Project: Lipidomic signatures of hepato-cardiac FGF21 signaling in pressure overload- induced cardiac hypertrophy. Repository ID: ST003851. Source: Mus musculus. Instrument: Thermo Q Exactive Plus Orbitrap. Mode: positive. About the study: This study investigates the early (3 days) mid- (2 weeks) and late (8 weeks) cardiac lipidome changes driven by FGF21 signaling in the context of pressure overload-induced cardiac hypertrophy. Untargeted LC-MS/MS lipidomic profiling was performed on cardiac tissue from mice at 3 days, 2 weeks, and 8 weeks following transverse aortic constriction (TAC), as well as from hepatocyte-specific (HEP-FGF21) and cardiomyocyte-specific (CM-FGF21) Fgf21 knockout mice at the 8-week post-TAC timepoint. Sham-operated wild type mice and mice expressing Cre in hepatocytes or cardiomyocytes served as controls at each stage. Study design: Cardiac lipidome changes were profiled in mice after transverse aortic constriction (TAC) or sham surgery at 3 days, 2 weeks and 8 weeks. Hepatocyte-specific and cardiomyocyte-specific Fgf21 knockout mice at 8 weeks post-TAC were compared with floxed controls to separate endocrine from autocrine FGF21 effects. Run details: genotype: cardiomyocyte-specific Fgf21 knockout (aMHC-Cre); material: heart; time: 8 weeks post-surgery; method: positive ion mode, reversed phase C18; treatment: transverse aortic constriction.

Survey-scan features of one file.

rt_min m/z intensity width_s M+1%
12.09 307.249 4.9e5 165 -
12.12 239.158 5.1e5 125 -
12.12 272.212 4.3e5 26 -
12.15 242.206 6.8e5 246 -
12.15 253.222 6.6e5 301 -
12.15 261.243 5.5e5 233 -
12.15 265.166 5.1e5 28 -
12.15 304.202 4.9e5 63 -
12.15 197.184 4.6e5 43 -
12.15 321.254 4.5e5 45 -
12.15 335.244 4.2e5 23 -
12.18 803.637 6.8e5 25 -
12.21 242.150 5.1e5 19 -
12.21 187.123 4.4e5 36 -
12.28 919.692 9.0e5 13 57
12.28 285.181 5.0e5 67 -
12.28 320.281 4.6e5 17 -
12.31 293.197 5.2e5 88 -
12.31 307.213 4.3e5 69 -
12.31 223.156 4.3e5 24 -
12.31 617.468 4.3e5 21 -
12.43 211.156 4.2e5 19 -
12.47 748.623 7.9e5 28 -
12.47 187.108 4.4e5 39 -
12.50 243.186 5.1e5 138 -
12.50 170.129 4.0e5 11 -
12.55 262.155 5.1e5 157 -
12.55 265.166 4.5e5 13 -
12.55 236.195 3.9e5 19 -
12.59 244.202 6.4e5 305 -
12.59 254.150 4.8e5 28 -
12.59 151.112 4.5e5 15 -
12.62 188.165 3.9e5 15 -
12.65 261.215 5.8e5 240 -
12.65 218.154 5.2e5 118 -
12.65 279.182 4.6e5 34 -
12.65 880.622 4.5e5 22 -
12.65 209.201 4.4e5 26 -
12.65 181.145 4.3e5 18 -
12.65 284.197 3.9e5 34 -
12.68 291.254 6.9e5 214 -
12.68 202.119 4.8e5 116 -
12.68 157.097 4.6e5 52 -
12.68 162.103 4.0e5 20 -
12.71 293.245 5.0e5 109 -
12.75 704.560 6.2e5 11 -
12.75 686.573 5.7e5 7 -
12.83 197.202 6.4e5 208 -
12.83 307.249 4.8e5 43 -
12.83 233.129 4.1e5 17 -
12.83 319.261 3.8e5 21 -
12.90 282.218 5.1e5 193 -
12.90 223.156 4.8e5 13 -
12.90 193.161 4.4e5 43 -
12.90 221.202 4.3e5 13 -
12.93 262.203 3.9e5 24 -
12.99 313.212 3.8e5 11 -
13.03 543.384 6.6e5 41 -
13.06 252.179 4.7e5 90 -
13.09 924.648 6.0e5 7 -
13.09 187.123 5.4e5 43 -
13.12 396.332 8.4e5 95 -
13.12 834.602 7.2e5 30 -
13.12 213.168 5.3e5 231 -
13.12 183.157 4.8e5 155 -
13.15 170.137 5.8e5 21 -
13.18 321.254 6.6e5 43 -
13.18 664.625 5.7e5 11 -
13.21 800.726 1.4e6 37 -
13.21 202.180 6.2e5 37 -
13.21 275.176 5.7e5 108 -
13.21 760.694 5.5e5 8 -
13.24 749.546 6.2e5 19 -
13.24 789.622 5.1e5 13 -
13.27 340.394 1.1e6 28 -
13.27 162.113 8.4e5 56 -
13.27 262.203 5.4e5 13 -
13.27 163.087 4.8e5 103 -
13.30 183.121 6.0e5 261 -
13.33 338.342 6.6e5 17 -
13.33 171.113 5.0e5 15 -
13.43 307.213 5.5e5 9 -
13.46 842.665 1.4e6 11 -
13.46 983.877 9.8e5 35 -
13.49 685.626 9.9e5 33 -
13.49 256.191 6.0e5 13 -
13.52 162.113 1.0e6 15 -
13.52 642.631 8.9e5 33 -
13.52 157.170 6.6e5 305 -
13.52 293.186 6.1e5 39 -
13.52 283.238 6.1e5 71 -
13.52 221.202 5.6e5 11 -
13.55 154.142 6.6e5 288 -
13.55 1098.978 5.9e5 16 -
13.55 816.721 5.5e5 13 -
13.58 233.129 5.7e5 26 -
13.61 259.165 6.4e5 18 -
13.64 242.206 6.0e5 38 -
13.64 159.113 5.7e5 13 -
13.67 193.161 5.8e5 16 -
13.70 253.222 5.5e5 11 -
13.73 780.562 5.7e5 11 -
13.76 272.197 4.9e5 20 -
13.79 262.155 6.7e5 53 -
13.79 664.625 6.7e5 11 -
13.79 340.394 6.0e5 20 -
13.79 202.180 5.6e5 7 -
13.82 638.610 1.1e6 49 -
13.82 275.176 5.9e5 20 -
13.82 163.087 5.8e5 44 -
13.82 160.097 5.7e5 27 -
13.82 702.624 5.6e5 15 -
13.85 663.455 1.0e6 49 -
13.85 749.547 5.9e5 29 -
13.85 152.127 5.8e5 29 -
13.85 265.166 5.2e5 9 -
13.85 157.097 5.2e5 13 -
13.88 722.528 8.0e5 49 -
13.88 666.641 7.6e5 59 -
13.88 193.097 5.4e5 16 -
13.91 396.332 6.7e5 49 -
13.91 280.238 5.9e5 29 -
13.97 224.187 6.7e5 60 -
14.07 183.157 6.7e5 24 -
14.07 284.197 5.8e5 33 -
14.07 242.150 5.7e5 46 -
14.10 197.185 6.6e5 54 -
14.10 699.257 6.3e5 13 -
14.10 317.245 5.6e5 16 -
14.10 193.161 5.5e5 15 -
14.13 212.148 6.6e5 230 -
14.16 162.113 1.3e6 14 -
14.16 240.215 7.4e5 372 -
14.16 160.097 5.1e5 9 -
14.19 185.201 5.9e5 51 -
14.22 307.202 7.2e5 172 -
14.22 163.108 6.8e5 51 -
14.22 178.087 6.7e5 40 -
14.22 924.648 6.7e5 34 -
14.22 749.546 6.4e5 18 -
14.22 262.203 6.1e5 16 -
14.22 202.180 5.4e5 34 -
14.24 211.192 1.0e6 529 -
14.24 880.622 8.7e5 91 -
14.24 171.113 6.4e5 24 -
14.24 256.191 5.7e5 33 -
14.24 571.415 5.3e5 24 -
14.28 157.170 7.7e5 23 -
14.28 237.124 7.2e5 194 -
14.28 335.244 7.1e5 78 -
14.28 183.121 6.9e5 63 -
14.28 188.165 5.6e5 88 -
14.30 170.137 6.9e5 87 -
14.34 284.212 7.6e5 27 -
14.34 256.166 6.6e5 23 -
14.34 269.176 6.5e5 25 -
14.37 254.150 7.0e5 40 -
14.37 310.213 5.8e5 9 -
14.37 295.249 5.6e5 27 -
14.37 272.197 5.5e5 14 -
14.37 308.197 5.4e5 20 -
14.37 284.253 5.4e5 22 -
14.37 221.201 5.2e5 9 -
14.40 268.238 6.5e5 47 -
14.43 209.176 6.3e5 85 -
14.46 223.156 6.9e5 52 -
14.46 284.197 5.8e5 7 -
14.46 280.221 5.3e5 25 -
14.52 220.134 7.3e5 353 -
14.52 293.186 6.5e5 49 -
14.52 293.245 5.9e5 29 -
14.55 200.184 7.0e5 307 -
14.58 238.203 1.2e6 340 -
14.58 224.184 9.7e5 200 -
14.58 228.150 9.4e5 138 -
14.58 304.202 8.3e5 116 -
14.58 173.108 8.0e5 94 -
14.58 307.249 7.9e5 136 -
14.58 279.182 7.7e5 104 -
14.61 290.186 1.1e6 367 -
14.61 300.207 9.5e5 270 -
14.61 152.127 8.6e5 31 -
14.61 236.212 8.1e5 43 -
14.64 305.245 5.6e5 13 -
14.76 157.097 5.4e5 14 -
14.79 152.144 6.4e5 43 -
14.79 159.113 6.1e5 41 -
14.85 220.134 7.9e5 54 -
14.85 284.197 7.1e5 20 -
14.85 291.237 5.9e5 13 -
14.85 262.203 5.6e5 20 -
14.88 573.441 8.2e5 138 -
14.88 200.184 8.1e5 45 -
14.88 313.212 6.1e5 16 -
14.88 310.213 5.4e5 27 -
14.91 256.166 6.1e5 20 -
14.97 162.113 1.3e6 56 -
14.97 178.108 8.3e5 127 -
14.97 178.087 6.6e5 38 -
15.00 242.150 6.3e5 13 -
15.00 259.165 6.0e5 25 -
15.00 255.182 5.8e5 7 -
15.06 396.332 6.6e5 47 -
15.12 283.238 8.5e5 126 -
15.12 307.213 7.0e5 31 -
15.15 793.573 7.1e5 38 -
15.15 321.254 7.0e5 25 -
15.15 197.184 6.9e5 13 -
15.15 163.087 6.4e5 36 -
15.15 285.217 6.2e5 13 -
15.18 924.648 7.1e5 36 -
15.21 157.170 7.6e5 113 -
15.21 185.201 6.8e5 36 -
15.21 236.140 6.6e5 40 -
15.24 213.168 8.0e5 129 -
15.24 170.137 7.0e5 25 -
15.30 208.153 8.6e5 172 -
15.33 335.244 8.3e5 54 -
15.33 285.181 7.7e5 157 -
15.33 310.224 7.5e5 49 -
15.39 236.187 1.4e6 266 -
15.39 340.394 1.0e6 109 -
15.39 216.135 8.2e5 23 -
15.39 255.182 7.9e5 39 -
15.39 268.238 7.6e5 36 -
15.39 163.087 7.6e5 16 -
15.39 154.142 7.5e5 124 -
15.39 208.170 7.3e5 420 -
15.39 209.176 6.8e5 43 -
15.42 212.148 7.8e5 56 -
15.42 305.245 7.8e5 20 -
15.42 159.092 7.6e5 393 -
15.45 617.467 9.7e5 355 -
15.60 282.218 8.5e5 291 -
15.63 207.161 1.1e6 256 -
15.63 275.187 9.3e5 108 -
15.63 262.155 8.1e5 70 -
15.66 150.092 1.2e6 374 -
15.66 193.145 1.1e6 231 -
15.66 293.197 9.8e5 243 -
15.66 159.113 9.2e5 94 -
15.66 223.155 8.9e5 52 -
15.66 291.237 8.9e5 16 -
15.66 266.198 8.9e5 492 -
15.66 396.332 8.4e5 34 -
15.66 228.135 8.2e5 135 -
15.66 152.127 8.2e5 16 -
15.66 187.123 8.0e5 146 -
15.69 705.520 9.8e5 355 -
15.69 243.186 9.2e5 145 -
15.69 272.176 7.7e5 46 -
15.72 224.184 8.9e5 94 -
15.80 950.818 1.3e6 7 -
15.83 213.168 7.7e5 9 -
15.89 880.622 1.2e6 259 -
15.89 800.726 1.1e6 48 -
15.89 285.335 1.1e6 146 -
15.89 573.441 1.1e6 146 -
15.89 275.176 9.2e5 53 -
15.89 661.494 9.1e5 237 -
15.89 243.186 8.9e5 162 -
15.89 300.207 8.9e5 130 -
15.89 197.202 8.7e5 28 -
15.89 310.224 8.2e5 102 -
15.89 224.187 7.3e5 16 -
15.92 222.150 1.2e6 617 -
15.92 254.150 9.0e5 127 -
15.92 284.253 7.0e5 29 -
15.92 183.157 6.9e5 16 -
15.95 793.573 6.9e5 39 -
16.01 233.129 6.5e5 61 -
16.13 321.254 6.3e5 25 -
16.13 298.213 6.1e5 14 -
16.16 307.213 8.7e5 173 -
16.16 295.249 6.3e5 18 -
16.16 236.140 6.1e5 23 -
16.19 308.197 6.7e5 23 -
16.25 162.113 1.4e6 14 -
16.25 152.144 7.8e5 52 -
16.25 163.108 6.6e5 12 -
16.25 185.201 6.3e5 18 -
16.25 193.153 6.2e5 25 -
16.28 223.155 8.7e5 30 -
16.28 396.332 7.7e5 73 -
16.31 305.245 7.0e5 29 -
16.40 152.127 7.2e5 59 -
16.40 189.103 6.3e5 12 -
16.43 268.238 6.4e5 32 -
16.43 238.180 6.3e5 32 -
16.49 181.170 9.9e5 600 -
16.52 159.121 6.5e5 21 -
16.52 270.181 5.9e5 18 -
16.55 272.176 6.9e5 21 -
16.58 202.108 5.7e5 21 -
16.61 264.215 6.2e5 16 -
16.61 293.246 6.1e5 14 -
16.64 221.201 6.4e5 11 -
16.64 197.202 6.3e5 57 -
16.64 272.197 6.2e5 25 -
16.67 284.212 7.9e5 20 -
16.67 209.176 7.1e5 96 -
16.69 236.212 7.8e5 55 -
16.69 157.170 7.7e5 68 -
16.69 256.166 6.8e5 18 -
16.69 308.197 6.4e5 16 -
16.69 310.213 6.3e5 20 -
16.72 168.122 6.9e5 39 -
16.72 295.249 6.3e5 18 -
16.76 313.212 6.6e5 41 -
16.79 223.155 7.6e5 37 -
16.81 205.161 6.8e5 62 -
16.84 180.102 1.1e6 370 -
16.84 259.165 7.3e5 20 -
16.87 187.123 7.8e5 89 -
16.87 228.134 7.3e5 112 -
16.87 279.182 7.1e5 43 -
16.87 272.212 6.2e5 16 -
16.87 265.166 6.0e5 36 -
16.90 238.199 7.1e5 59 -
16.93 296.245 6.7e5 18 -
16.96 173.108 7.7e5 64 -
16.96 254.150 6.6e5 21 -
16.96 157.097 6.6e5 28 -
16.99 272.197 6.3e5 23 -
17.02 280.238 7.2e5 25 -
17.02 266.198 6.8e5 21 -
17.11 224.187 6.9e5 27 -
17.11 257.150 6.8e5 25 -
17.11 558.403 6.5e5 14 -
17.14 155.155 7.6e5 75 -
17.17 189.103 6.3e5 11 -
17.20 170.137 8.4e5 114 -
17.23 152.127 7.7e5 34 -
17.23 284.212 7.5e5 96 -
17.23 193.161 7.2e5 78 -
17.26 284.197 7.5e5 80 -
17.29 305.245 6.9e5 25 -
17.29 297.229 5.9e5 11 -
17.35 299.197 7.3e5 21 -
17.35 270.181 7.3e5 21 -
17.38 202.180 6.5e5 12 -
17.44 315.254 7.2e5 19 -
17.44 254.150 6.6e5 9 -
17.44 268.238 6.6e5 14 -
17.44 272.176 6.5e5 43 -
17.47 245.194 8.9e5 194 -
17.50 313.212 6.9e5 28 -
17.53 178.159 8.8e5 394 -
17.53 280.221 6.9e5 23 -
17.53 233.129 6.4e5 21 -
17.53 265.166 6.1e5 16 -
17.56 308.197 7.2e5 27 -
17.56 236.140 7.0e5 32 -
17.56 305.222 5.9e5 9 -
17.58 198.113 6.1e5 13 -
17.61 285.335 8.3e5 68 -
17.64 348.295 6.7e5 44 -
17.67 263.195 5.8e5 11 -
17.70 270.181 6.2e5 20 -
17.76 203.118 1.0e6 374 -
17.76 209.176 6.2e5 25 -
17.85 183.121 9.6e5 208 -
17.85 236.140 7.0e5 14 -
17.85 159.121 6.9e5 43 -
17.85 793.573 6.8e5 7 -
17.85 193.161 6.5e5 20 -
17.85 529.368 6.0e5 11 -
17.91 253.227 1.0e6 375 -
17.91 237.124 9.3e5 257 -
17.91 173.108 7.9e5 44 -
17.91 252.179 7.9e5 245 -
17.91 285.217 7.5e5 36 -
17.91 254.150 7.3e5 23 -
17.91 242.150 7.0e5 14 -
17.94 284.197 7.3e5 44 -
17.97 280.221 7.3e5 30 -
18.00 178.108 8.7e5 164 -
18.00 310.213 6.7e5 73 -
18.00 189.103 6.6e5 14 -
18.00 168.122 6.6e5 20 -
18.03 160.076 1.2e6 357 -
18.03 159.113 6.9e5 20 -
18.06 263.139 7.5e5 13 -
18.09 209.176 7.5e5 16 -
18.12 242.211 1.2e6 357 -
18.12 264.215 8.0e5 52 -
18.12 236.212 7.6e5 55 -
18.15 183.157 7.7e5 73 -
18.15 193.153 6.5e5 29 -
18.18 185.173 9.1e5 257 -
18.24 152.144 7.4e5 82 -
18.27 749.546 9.1e5 266 -
18.27 259.165 7.7e5 94 -
18.27 348.295 7.4e5 16 -
18.27 228.134 7.3e5 27 -
18.27 269.150 7.0e5 48 -
18.30 285.217 7.7e5 20 -
18.30 272.197 7.1e5 39 -
18.30 158.137 6.6e5 20 -
18.32 187.123 8.2e5 57 -
